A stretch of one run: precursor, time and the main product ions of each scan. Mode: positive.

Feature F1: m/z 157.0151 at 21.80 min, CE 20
mass = { 98.9750 };
I = { 100 };

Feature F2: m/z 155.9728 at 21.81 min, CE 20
mass = { 98.9753,116.9850 };
I = { 100,89 };

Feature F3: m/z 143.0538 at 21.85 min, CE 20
mass = { 83.0212 };
I = { 100 };

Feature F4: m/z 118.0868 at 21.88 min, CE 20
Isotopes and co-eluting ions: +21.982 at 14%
mass = { 118.0857 };
I = { 100 };

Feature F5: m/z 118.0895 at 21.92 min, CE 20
mass = { 118.0866 };
I = { 100 };

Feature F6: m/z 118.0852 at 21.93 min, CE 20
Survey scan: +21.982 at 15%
mass = { 118.0862 };
I = { 100 };

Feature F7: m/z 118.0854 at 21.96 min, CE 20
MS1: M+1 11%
mass = { 118.0852 };
I = { 100 };

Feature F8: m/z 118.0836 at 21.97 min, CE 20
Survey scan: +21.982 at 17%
mass = { 118.0856 };
I = { 100 };

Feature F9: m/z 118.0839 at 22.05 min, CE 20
mass = { 118.0852 };
I = { 100 };

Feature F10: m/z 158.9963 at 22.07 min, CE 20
mass = { 98.9754 };
I = { 100 };

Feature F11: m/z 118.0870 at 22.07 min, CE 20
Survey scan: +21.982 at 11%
mass = { 118.0860 };
I = { 100 };

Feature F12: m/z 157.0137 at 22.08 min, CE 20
mass = { 98.9751 };
I = { 100 };

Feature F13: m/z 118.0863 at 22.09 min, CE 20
mass = { 118.0854 };
I = { 100 };

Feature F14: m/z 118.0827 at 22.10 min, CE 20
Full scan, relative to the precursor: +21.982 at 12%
mass = { 118.0850 };
I = { 100 };

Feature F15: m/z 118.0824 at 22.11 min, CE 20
mass = { 118.0863 };
I = { 100 };

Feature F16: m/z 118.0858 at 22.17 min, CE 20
mass = { 118.0854 };
I = { 100 };

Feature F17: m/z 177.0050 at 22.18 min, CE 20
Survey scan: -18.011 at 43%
mass = { 118.0856 };
I = { 100 };

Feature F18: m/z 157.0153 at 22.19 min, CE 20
mass = { 98.9753 };
I = { 100 };

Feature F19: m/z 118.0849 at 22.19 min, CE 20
mass = { 118.0863 };
I = { 100 };

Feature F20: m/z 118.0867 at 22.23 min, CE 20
mass = { 118.0858 };
I = { 100 };

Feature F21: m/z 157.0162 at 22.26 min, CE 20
mass = { 98.9747 };
I = { 100 };

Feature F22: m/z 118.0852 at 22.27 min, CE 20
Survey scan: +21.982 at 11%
mass = { 118.0858 };
I = { 100 };

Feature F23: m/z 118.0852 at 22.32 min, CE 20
mass = { 118.0856 };
I = { 100 };

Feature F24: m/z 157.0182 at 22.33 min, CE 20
mass = { 98.9762 };
I = { 100 };

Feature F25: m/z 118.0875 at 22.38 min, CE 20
mass = { 118.0853 };
I = { 100 };

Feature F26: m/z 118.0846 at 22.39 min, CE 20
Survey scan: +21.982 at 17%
mass = { 118.0863 };
I = { 100 };

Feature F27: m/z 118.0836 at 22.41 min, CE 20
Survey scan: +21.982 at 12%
mass = { 118.0855 };
I = { 100 };

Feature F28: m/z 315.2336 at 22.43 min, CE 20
mass = { 315.2317 };
I = { 100 };

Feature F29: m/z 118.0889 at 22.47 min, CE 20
mass = { 118.0853 };
I = { 100 };

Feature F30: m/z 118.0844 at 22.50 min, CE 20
mass = { 118.0855 };
I = { 100 };

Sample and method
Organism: Homo sapiens
Acquired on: Bruker Impact II QqTOF
Clinical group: compensated NAFLD-related cirrhosis
Material: serum
Method: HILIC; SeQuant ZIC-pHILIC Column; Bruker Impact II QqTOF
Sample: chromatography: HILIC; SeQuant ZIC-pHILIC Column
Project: Cirrhosis-related metabolomics study
